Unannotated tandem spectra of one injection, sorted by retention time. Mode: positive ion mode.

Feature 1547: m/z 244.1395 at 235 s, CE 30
| mz | norm. int. |
| ----- | ----- |
| 98.9759 | 100.0 |
| 101.0089 | 16.9 |
| 116.9861 | 48.7 |
| 119.0195 | 46.0 |
| 134.9965 | 18.5 |
| 142.0347 | 34.8 |
| 160.0454 | 27.5 |
| 161.0662 | 47.1 |
| 177.9802 | 16.0 |
| 179.0767 | 16.3 |

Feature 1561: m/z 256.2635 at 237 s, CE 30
| mz | norm. int. |
| ----- | ----- |
| 98.9758 | 100.0 |
| 116.9724 | 23.3 |
| 116.9861 | 34.1 |
| 157.9750 | 42.1 |
| 158.0127 | 81.2 |
| 175.9846 | 95.4 |
| 176.0225 | 97.8 |
| 176.9827 | 56.1 |
| 194.9934 | 64.9 |
| 256.2627 | 63.0 |

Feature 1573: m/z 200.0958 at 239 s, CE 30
| mz | norm. int. |
| ----- | ----- |
| 98.9758 | 81.0 |
| 114.9829 | 47.2 |
| 116.9724 | 32.3 |
| 116.9860 | 40.4 |
| 135.9566 | 27.7 |
| 153.9671 | 28.6 |
| 158.9725 | 44.7 |
| 175.9852 | 57.4 |
| 176.9829 | 100.0 |
| 177.9801 | 31.1 |

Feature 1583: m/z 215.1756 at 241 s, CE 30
| mz | norm. int. |
| ----- | ----- |
| 98.9758 | 100.0 |
| 114.0916 | 50.2 |
| 116.9722 | 31.1 |
| 116.9859 | 52.6 |
| 155.1179 | 41.7 |
| 155.9956 | 26.9 |
| 175.9855 | 67.9 |
| 176.9832 | 65.8 |
| 194.9934 | 94.7 |
| 215.1766 | 76.7 |

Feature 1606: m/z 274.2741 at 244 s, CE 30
| mz | norm. int. |
| ----- | ----- |
| 88.0765 | 15.0 |
| 92.0764 | 9.9 |
| 272.2584 | 12.4 |
| 274.2734 | 100.0 |

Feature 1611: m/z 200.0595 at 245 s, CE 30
| mz | norm. int. |
| ----- | ----- |
| 98.9758 | 81.9 |
| 114.9829 | 43.5 |
| 116.9724 | 31.6 |
| 116.9860 | 40.4 |
| 135.9566 | 22.5 |
| 153.9669 | 28.0 |
| 158.9725 | 39.8 |
| 175.9851 | 56.0 |
| 176.9829 | 100.0 |
| 177.9800 | 28.1 |

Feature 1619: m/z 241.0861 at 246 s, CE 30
| mz | norm. int. |
| ----- | ----- |
| 98.9758 | 100.0 |
| 114.9829 | 6.3 |
| 116.9862 | 42.6 |
| 134.9968 | 11.5 |
| 140.0021 | 12.9 |
| 158.0125 | 20.4 |
| 158.9724 | 14.4 |
| 160.0456 | 12.1 |
| 175.9853 | 17.4 |
| 176.9828 | 19.3 |

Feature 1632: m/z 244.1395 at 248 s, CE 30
| mz | norm. int. |
| ----- | ----- |
| 98.9758 | 100.0 |
| 101.0089 | 23.5 |
| 116.9865 | 48.0 |
| 119.0191 | 44.4 |
| 134.9968 | 19.2 |
| 142.0352 | 37.0 |
| 160.0455 | 43.2 |
| 161.0656 | 34.0 |
| 177.9818 | 16.9 |
| 179.0762 | 19.4 |

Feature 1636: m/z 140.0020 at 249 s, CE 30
| mz | norm. int. |
| ----- | ----- |
| 56.0504 | 17.2 |
| 57.0708 | 6.7 |
| 58.0660 | 100.0 |
| 59.0694 | 3.4 |
| 70.0659 | 8.7 |
| 72.0815 | 37.8 |
| 84.0814 | 26.2 |
| 86.0970 | 3.8 |
| 116.9721 | 4.1 |
| 138.1275 | 3.3 |

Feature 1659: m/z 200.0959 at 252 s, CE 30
| mz | norm. int. |
| ----- | ----- |
| 98.9758 | 83.4 |
| 114.9830 | 45.6 |
| 116.9724 | 34.2 |
| 116.9860 | 41.0 |
| 135.9565 | 22.4 |
| 153.9669 | 26.4 |
| 158.9724 | 45.5 |
| 175.9853 | 64.5 |
| 176.9830 | 100.0 |
| 177.9803 | 31.4 |

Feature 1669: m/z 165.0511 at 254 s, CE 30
| mz | norm. int. |
| ----- | ----- |
| 61.0293 | 100.0 |
| 62.9825 | 22.9 |
| 102.1280 | 20.4 |
| 105.0341 | 76.9 |
| 107.0852 | 21.1 |
| 119.0190 | 35.8 |
| 142.0353 | 84.1 |
| 149.0237 | 25.2 |
| 160.0456 | 26.0 |
| 162.1275 | 48.3 |

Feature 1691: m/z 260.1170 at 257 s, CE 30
| mz | norm. int. |
| ----- | ----- |
| 98.9758 | 100.0 |
| 114.9831 | 10.5 |
| 116.9861 | 45.2 |
| 134.9964 | 10.9 |
| 158.0123 | 20.8 |
| 158.9724 | 15.4 |
| 160.0450 | 12.9 |
| 176.0227 | 11.4 |
| 176.9831 | 28.3 |
| 177.0433 | 11.6 |

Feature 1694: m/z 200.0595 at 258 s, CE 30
| mz | norm. int. |
| ----- | ----- |
| 98.9758 | 85.8 |
| 114.9829 | 44.4 |
| 116.9724 | 33.9 |
| 116.9861 | 45.2 |
| 135.9565 | 21.9 |
| 153.9670 | 28.7 |
| 158.9724 | 42.2 |
| 175.9852 | 64.4 |
| 176.9829 | 100.0 |
| 177.9799 | 25.5 |

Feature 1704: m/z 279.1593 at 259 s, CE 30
| mz | norm. int. |
| ----- | ----- |
| 57.0709 | 30.1 |
| 98.9757 | 52.5 |
| 104.9926 | 17.1 |
| 116.9862 | 29.6 |
| 146.1535 | 13.6 |
| 149.0235 | 100.0 |
| 153.9666 | 12.5 |
| 158.9730 | 14.4 |
| 176.9832 | 26.2 |
| 177.0432 | 14.8 |

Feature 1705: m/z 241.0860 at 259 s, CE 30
| mz | norm. int. |
| ----- | ----- |
| 98.9758 | 100.0 |
| 116.9862 | 43.6 |
| 134.9966 | 12.9 |
| 140.0020 | 14.0 |
| 158.0125 | 20.1 |
| 158.9725 | 15.1 |
| 160.0459 | 12.4 |
| 175.9848 | 13.9 |
| 176.9829 | 20.8 |
| 177.9803 | 10.2 |

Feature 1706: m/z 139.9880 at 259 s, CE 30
| mz | norm. int. |
| ----- | ----- |
| 56.0504 | 16.7 |
| 57.0708 | 7.1 |
| 58.0660 | 100.0 |
| 70.0659 | 8.0 |
| 72.0816 | 39.1 |
| 84.0814 | 24.3 |
| 86.0972 | 4.9 |
| 116.9723 | 4.4 |
| 124.1120 | 4.1 |
| 138.1278 | 3.7 |

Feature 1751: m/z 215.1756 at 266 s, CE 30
| mz | norm. int. |
| ----- | ----- |
| 98.9758 | 85.2 |
| 114.0916 | 53.9 |
| 116.9724 | 32.8 |
| 116.9861 | 45.1 |
| 155.1178 | 42.8 |
| 158.0122 | 33.0 |
| 175.9855 | 67.9 |
| 176.9828 | 50.5 |
| 194.9932 | 100.0 |
| 215.1751 | 66.5 |

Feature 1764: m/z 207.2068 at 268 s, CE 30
| mz | norm. int. |
| ----- | ----- |
| 57.0707 | 16.7 |
| 62.9828 | 3.6 |
| 62.9918 | 3.5 |
| 104.1074 | 71.5 |
| 123.0339 | 3.4 |
| 149.0234 | 100.0 |
| 150.0270 | 6.6 |
| 191.0076 | 4.0 |

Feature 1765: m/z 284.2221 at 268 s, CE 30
| mz | norm. int. |
| ----- | ----- |
| 59.0613 | 70.6 |
| 92.0757 | 51.3 |
| 95.0861 | 52.6 |
| 104.9928 | 100.0 |
| 128.9531 | 73.1 |
| 249.1842 | 76.1 |

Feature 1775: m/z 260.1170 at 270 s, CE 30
| mz | norm. int. |
| ----- | ----- |
| 98.9758 | 100.0 |
| 116.9862 | 45.8 |
| 134.9966 | 16.2 |
| 140.0019 | 11.8 |
| 158.0126 | 20.9 |
| 158.9727 | 21.8 |
| 160.0450 | 14.2 |
| 175.9852 | 13.2 |
| 176.9829 | 31.5 |
| 177.0432 | 12.1 |

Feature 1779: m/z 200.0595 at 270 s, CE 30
| mz | norm. int. |
| ----- | ----- |
| 98.9758 | 92.8 |
| 114.9830 | 43.5 |
| 116.9724 | 41.4 |
| 116.9861 | 46.5 |
| 135.9565 | 25.3 |
| 153.9670 | 28.9 |
| 158.9724 | 44.5 |
| 175.9852 | 60.9 |
| 176.9830 | 100.0 |
| 177.9802 | 34.4 |

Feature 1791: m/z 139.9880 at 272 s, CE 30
| mz | norm. int. |
| ----- | ----- |
| 56.0504 | 17.9 |
| 57.0708 | 8.6 |
| 58.0660 | 100.0 |
| 59.0694 | 3.1 |
| 70.0659 | 8.5 |
| 72.0816 | 36.2 |
| 84.0814 | 26.2 |
| 86.0970 | 4.2 |
| 116.9721 | 4.5 |
| 124.1122 | 4.1 |

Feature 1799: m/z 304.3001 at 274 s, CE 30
| mz | norm. int. |
| ----- | ----- |
| 91.0549 | 54.3 |
| 92.0773 | 12.2 |
| 100.0226 | 11.5 |
| 104.9928 | 12.7 |
| 129.8700 | 11.7 |
| 202.8605 | 12.0 |
| 212.2370 | 31.9 |
| 240.2313 | 16.3 |
| 268.7331 | 12.5 |
| 304.2988 | 100.0 |

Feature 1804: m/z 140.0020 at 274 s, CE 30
| mz | norm. int. |
| ----- | ----- |
| 56.0504 | 16.3 |
| 57.0708 | 6.7 |
| 58.0660 | 100.0 |
| 59.0694 | 3.5 |
| 70.0659 | 8.4 |
| 72.0816 | 38.2 |
| 84.0814 | 23.6 |
| 86.0971 | 4.1 |
| 116.9721 | 4.4 |
| 124.1122 | 3.5 |

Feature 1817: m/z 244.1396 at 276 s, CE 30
| mz | norm. int. |
| ----- | ----- |
| 98.9758 | 100.0 |
| 101.0092 | 18.4 |
| 116.9861 | 49.8 |
| 119.0191 | 51.5 |
| 134.9963 | 16.9 |
| 137.0296 | 16.4 |
| 142.0351 | 37.3 |
| 160.0455 | 34.1 |
| 161.0662 | 45.1 |
| 179.0764 | 16.5 |

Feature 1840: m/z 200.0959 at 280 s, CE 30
| mz | norm. int. |
| ----- | ----- |
| 98.9759 | 80.2 |
| 114.9829 | 40.8 |
| 116.9725 | 29.7 |
| 116.9861 | 45.4 |
| 135.9564 | 22.2 |
| 153.9669 | 31.8 |
| 158.9723 | 40.5 |
| 175.9852 | 58.6 |
| 176.9830 | 100.0 |
| 177.9804 | 31.7 |

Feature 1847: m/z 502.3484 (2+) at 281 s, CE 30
| mz | norm. int. |
| ----- | ----- |
| 88.1121 | 64.8 |
| 89.0603 | 96.7 |
| 133.0858 | 100.0 |
| 157.4176 | 66.9 |
| 182.3983 | 67.5 |
| 204.2426 | 66.9 |
| 219.4036 | 75.9 |
| 384.5759 | 76.1 |
| 430.7787 | 67.9 |
| 515.1096 | 83.5 |

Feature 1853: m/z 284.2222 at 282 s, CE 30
| mz | norm. int. |
| ----- | ----- |
| 59.0615 | 55.3 |
| 71.0396 | 36.0 |
| 80.0036 | 35.1 |
| 95.0863 | 38.7 |
| 104.9925 | 100.0 |
| 134.8483 | 39.0 |
| 135.1173 | 43.5 |
| 161.1327 | 41.8 |
| 198.2450 | 46.9 |
| 249.1840 | 81.5 |

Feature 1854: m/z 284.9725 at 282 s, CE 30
| mz | norm. int. |
| ----- | ----- |
| 59.0613 | 74.2 |
| 89.0605 | 71.0 |
| 104.9929 | 97.5 |
| 249.1842 | 100.0 |
| 272.1903 | 62.6 |

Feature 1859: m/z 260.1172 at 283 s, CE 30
| mz | norm. int. |
| ----- | ----- |
| 98.9758 | 100.0 |
| 116.9862 | 41.7 |
| 134.9965 | 13.3 |
| 158.0121 | 15.0 |
| 158.9725 | 16.1 |
| 175.9856 | 8.4 |
| 176.0237 | 12.2 |
| 176.9829 | 27.8 |
| 177.0432 | 9.0 |
| 194.9933 | 8.5 |

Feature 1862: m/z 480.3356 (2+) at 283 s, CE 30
| mz | norm. int. |
| ----- | ----- |
| 89.0604 | 100.0 |
| 117.9644 | 52.4 |
| 128.9347 | 56.0 |
| 133.0856 | 86.6 |
| 136.9395 | 76.4 |
| 177.1124 | 51.8 |
| 264.9287 | 65.0 |
| 299.6452 | 64.5 |
| 391.2009 | 54.6 |
| 797.0167 | 59.0 |

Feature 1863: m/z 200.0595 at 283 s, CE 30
| mz | norm. int. |
| ----- | ----- |
| 98.9758 | 78.1 |
| 114.9829 | 44.7 |
| 116.9725 | 31.6 |
| 116.9860 | 45.9 |
| 135.9566 | 26.3 |
| 153.9670 | 27.7 |
| 158.9725 | 44.3 |
| 175.9852 | 62.9 |
| 176.9830 | 100.0 |
| 177.9803 | 30.1 |

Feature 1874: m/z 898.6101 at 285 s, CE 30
| mz | norm. int. |
| ----- | ----- |
| 89.0605 | 100.0 |
| 92.0797 | 90.2 |
| 133.0854 | 44.5 |
| 228.1537 | 34.2 |
| 242.1497 | 37.0 |
| 302.7847 | 37.6 |
| 362.2934 | 35.7 |
| 560.7425 | 41.5 |

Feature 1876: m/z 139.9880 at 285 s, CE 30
| mz | norm. int. |
| ----- | ----- |
| 56.0504 | 18.1 |
| 57.0708 | 7.3 |
| 58.0660 | 100.0 |
| 59.0694 | 3.4 |
| 70.0659 | 8.2 |
| 72.0816 | 36.5 |
| 84.0814 | 26.1 |
| 86.0971 | 3.8 |
| 116.9722 | 3.3 |
| 124.1122 | 3.5 |

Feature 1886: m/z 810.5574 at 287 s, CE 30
| mz | norm. int. |
| ----- | ----- |
| 71.0864 | 55.5 |
| 86.0524 | 42.9 |
| 89.0603 | 100.0 |
| 92.0779 | 73.3 |
| 94.0974 | 48.9 |
| 121.1560 | 45.2 |
| 133.0856 | 61.5 |
| 435.6599 | 60.7 |
| 436.9023 | 52.6 |
| 502.4560 | 53.5 |

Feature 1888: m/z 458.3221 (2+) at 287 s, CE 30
| mz | norm. int. |
| ----- | ----- |
| 71.0862 | 93.8 |
| 89.0602 | 100.0 |
| 129.0459 | 60.4 |
| 133.0864 | 68.8 |
| 190.2491 | 74.8 |
| 277.4467 | 67.3 |
| 334.4667 | 70.5 |
| 483.8463 | 69.6 |
| 634.7266 | 98.4 |
| 668.8848 | 79.2 |

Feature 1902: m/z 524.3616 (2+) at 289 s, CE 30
| mz | norm. int. |
| ----- | ----- |
| 73.1737 | 58.6 |
| 89.0603 | 100.0 |
| 165.2433 | 63.9 |
| 223.4851 | 71.1 |
| 224.2019 | 66.9 |
| 238.0508 | 54.9 |
| 553.7121 | 67.4 |
| 568.4700 | 68.8 |
| 658.3051 | 61.0 |
| 868.0447 | 63.8 |

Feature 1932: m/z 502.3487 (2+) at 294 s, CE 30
| mz | norm. int. |
| ----- | ----- |
| 88.3723 | 43.8 |
| 89.0604 | 100.0 |
| 91.0534 | 42.0 |
| 93.5244 | 40.5 |
| 102.1279 | 86.9 |
| 133.0862 | 91.4 |
| 252.9034 | 47.5 |
| 304.1731 | 47.1 |
| 384.6494 | 41.1 |
| 892.8772 | 49.7 |

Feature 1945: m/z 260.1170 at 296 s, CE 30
| mz | norm. int. |
| ----- | ----- |
| 98.9758 | 100.0 |
| 116.9862 | 45.9 |
| 132.1384 | 12.4 |
| 134.9962 | 12.5 |
| 140.0019 | 10.8 |
| 158.0119 | 16.3 |
| 158.9723 | 15.8 |
| 160.0459 | 11.4 |
| 176.9828 | 29.8 |
| 177.0434 | 10.3 |

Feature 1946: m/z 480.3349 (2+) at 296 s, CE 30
| mz | norm. int. |
| ----- | ----- |
| 67.4744 | 23.1 |
| 68.1121 | 23.1 |
| 71.0862 | 33.6 |
| 78.6445 | 24.4 |
| 89.0603 | 70.5 |
| 107.9118 | 25.8 |
| 136.9400 | 100.0 |
| 218.9417 | 36.2 |
| 367.6758 | 27.1 |
| 721.8846 | 28.1 |

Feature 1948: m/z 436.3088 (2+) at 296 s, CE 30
| mz | norm. int. |
| ----- | ----- |
| 66.3501 | 66.7 |
| 71.0862 | 69.5 |
| 79.1861 | 69.3 |
| 88.1943 | 76.2 |
| 89.0602 | 84.9 |
| 90.0667 | 66.9 |
| 407.9868 | 77.9 |
| 572.4429 | 100.0 |
| 579.4893 | 75.0 |
| 690.2920 | 86.1 |

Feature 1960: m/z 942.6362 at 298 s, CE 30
| mz | norm. int. |
| ----- | ----- |
| 71.0861 | 41.7 |
| 89.0603 | 100.0 |
| 103.9981 | 47.6 |
| 128.8358 | 41.3 |
| 133.0858 | 53.1 |
| 247.2062 | 49.7 |
| 445.8393 | 50.1 |
| 562.4878 | 43.8 |
| 881.9600 | 49.0 |
| 923.9977 | 50.0 |

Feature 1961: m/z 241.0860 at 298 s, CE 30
| mz | norm. int. |
| ----- | ----- |
| 98.9758 | 100.0 |
| 116.9861 | 44.0 |
| 134.9967 | 13.7 |
| 140.0018 | 11.9 |
| 158.0125 | 16.3 |
| 158.9724 | 8.4 |
| 160.0457 | 12.9 |
| 175.9854 | 14.2 |
| 176.9829 | 16.2 |
| 177.0440 | 7.3 |

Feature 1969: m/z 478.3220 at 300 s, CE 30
| mz | norm. int. |
| ----- | ----- |
| 82.8856 | 4.1 |
| 89.0605 | 9.1 |
| 92.0757 | 5.3 |
| 133.0856 | 7.9 |
| 136.9397 | 4.4 |
| 213.0153 | 4.4 |
| 230.9402 | 4.7 |
| 275.7561 | 4.6 |
| 282.2119 | 4.5 |
| 478.3218 | 100.0 |

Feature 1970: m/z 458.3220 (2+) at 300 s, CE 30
| mz | norm. int. |
| ----- | ----- |
| 71.0861 | 80.9 |
| 75.6417 | 42.2 |
| 85.1017 | 46.1 |
| 89.0601 | 100.0 |
| 133.0862 | 53.0 |
| 187.7584 | 46.4 |
| 267.2524 | 44.1 |
| 287.8298 | 46.0 |
| 428.4132 | 54.9 |
| 701.8389 | 44.4 |

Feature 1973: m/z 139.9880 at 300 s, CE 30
| mz | norm. int. |
| ----- | ----- |
| 56.0504 | 17.5 |
| 57.0708 | 7.6 |
| 58.0660 | 100.0 |
| 70.0659 | 8.8 |
| 72.0815 | 35.9 |
| 84.0814 | 24.3 |
| 86.0970 | 4.3 |
| 116.9723 | 3.7 |
| 124.1123 | 3.5 |
| 138.1276 | 3.3 |

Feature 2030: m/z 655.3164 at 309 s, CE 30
| mz | norm. int. |
| ----- | ----- |
| 92.0768 | 46.6 |
| 108.1362 | 48.8 |
| 181.0262 | 54.7 |
| 185.1739 | 43.6 |
| 228.8056 | 40.3 |
| 313.1206 | 83.1 |
| 543.1899 | 100.0 |
| 599.2496 | 78.7 |

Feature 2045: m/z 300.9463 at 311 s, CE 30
| mz | norm. int. |
| ----- | ----- |
| 56.9169 | 15.6 |
| 104.9923 | 20.4 |
| 106.8535 | 17.9 |
| 124.9592 | 17.3 |
| 136.9407 | 28.6 |
| 240.2326 | 100.0 |
| 241.2354 | 19.6 |

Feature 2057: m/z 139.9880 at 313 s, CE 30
| mz | norm. int. |
| ----- | ----- |
| 55.0552 | 3.2 |
| 56.0504 | 15.7 |
| 57.0708 | 8.0 |
| 58.0660 | 100.0 |
| 70.0659 | 8.1 |
| 72.0816 | 36.4 |
| 84.0815 | 24.4 |
| 86.0970 | 4.2 |
| 116.9721 | 3.4 |
| 124.1122 | 4.1 |

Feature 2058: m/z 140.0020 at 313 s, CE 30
| mz | norm. int. |
| ----- | ----- |
| 56.0504 | 16.2 |
| 57.0708 | 7.7 |
| 58.0660 | 100.0 |
| 59.0693 | 3.7 |
| 70.0659 | 8.9 |
| 72.0815 | 38.7 |
| 84.0814 | 24.0 |
| 86.0970 | 3.9 |
| 116.9722 | 3.8 |
| 124.1122 | 3.4 |

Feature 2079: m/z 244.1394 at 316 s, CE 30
| mz | norm. int. |
| ----- | ----- |
| 98.9758 | 100.0 |
| 101.0088 | 31.2 |
| 104.9927 | 16.1 |
| 116.9864 | 53.9 |
| 119.0195 | 59.3 |
| 134.9965 | 18.2 |
| 142.0351 | 41.2 |
| 160.0455 | 42.0 |
| 161.0661 | 40.2 |
| 177.9807 | 20.7 |

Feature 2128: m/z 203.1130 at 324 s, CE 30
| mz | norm. int. |
| ----- | ----- |
| 57.0707 | 33.5 |
| 98.9759 | 61.5 |
| 114.9827 | 29.2 |
| 116.9861 | 27.4 |
| 118.9675 | 42.6 |
| 141.1026 | 18.6 |
| 149.0234 | 100.0 |
| 153.9668 | 23.1 |
| 176.9831 | 40.7 |
| 177.9804 | 60.5 |

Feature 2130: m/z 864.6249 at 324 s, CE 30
| mz | norm. int. |
| ----- | ----- |
| 63.9883 | 45.9 |
| 89.0604 | 100.0 |
| 307.1963 | 52.2 |
| 326.0692 | 55.2 |
| 458.1918 | 67.4 |
| 563.4473 | 63.3 |
| 598.4444 | 63.5 |
| 671.3898 | 68.4 |
| 791.2245 | 64.4 |

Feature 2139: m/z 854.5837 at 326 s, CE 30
| mz | norm. int. |
| ----- | ----- |
| 71.9998 | 48.9 |
| 89.0605 | 72.2 |
| 92.0752 | 100.0 |
| 116.8764 | 53.9 |
| 133.0856 | 61.5 |
| 380.4502 | 56.9 |
| 771.5295 | 64.9 |
| 796.0805 | 63.4 |
| 799.3934 | 66.0 |

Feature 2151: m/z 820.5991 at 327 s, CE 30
| mz | norm. int. |
| ----- | ----- |
| 71.0865 | 25.0 |
| 89.0603 | 100.0 |
| 133.0853 | 19.0 |
| 137.8456 | 16.1 |
| 211.7836 | 15.9 |
| 271.3200 | 18.1 |
| 517.4150 | 18.2 |
| 672.7142 | 19.0 |
| 673.7696 | 18.5 |

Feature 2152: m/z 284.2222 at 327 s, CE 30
| mz | norm. int. |
| ----- | ----- |
| 57.0707 | 25.2 |
| 59.0609 | 27.0 |
| 69.0701 | 27.3 |
| 81.0702 | 29.3 |
| 92.0747 | 33.4 |
| 92.0796 | 40.1 |
| 95.0861 | 38.2 |
| 104.9928 | 100.0 |
| 128.9539 | 28.3 |
| 249.1845 | 40.3 |

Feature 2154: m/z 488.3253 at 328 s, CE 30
| mz | norm. int. |
| ----- | ----- |
| 55.9456 | 49.0 |
| 88.1127 | 100.0 |
| 89.0604 | 93.0 |
| 188.8073 | 65.4 |

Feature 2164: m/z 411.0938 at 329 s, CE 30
| mz | norm. int. |
| ----- | ----- |
| 59.0612 | 81.6 |
| 89.0598 | 50.4 |
| 137.8968 | 62.6 |
| 165.0213 | 52.4 |
| 195.0421 | 48.8 |
| 411.0909 | 100.0 |

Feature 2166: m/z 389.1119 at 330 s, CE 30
| mz | norm. int. |
| ----- | ----- |
| 53.0474 | 12.4 |
| 59.0613 | 15.6 |
| 149.0232 | 100.0 |
| 167.0562 | 14.7 |
| 223.0623 | 30.1 |
| 225.0438 | 23.9 |
| 244.2849 | 18.6 |

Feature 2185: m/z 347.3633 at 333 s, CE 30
| mz | norm. int. |
| ----- | ----- |
| 59.0612 | 12.0 |
| 69.9801 | 12.8 |
| 98.0166 | 12.5 |
| 104.9925 | 14.9 |
| 118.1228 | 100.0 |
| 128.9533 | 15.3 |
| 230.2474 | 64.5 |
| 231.2511 | 14.7 |

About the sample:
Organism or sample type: Homo sapiens
Mass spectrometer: Thermo Q Exactive Orbitrap
Sample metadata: genotype: IFITM3 overexpression; material: cultured cells; strain: K562; chromatography: Reversed phase; ACQUITY UPLC HSS T3 (150 x 2.1mm,1.8um); group: K562 Oe-IFITM3
Project: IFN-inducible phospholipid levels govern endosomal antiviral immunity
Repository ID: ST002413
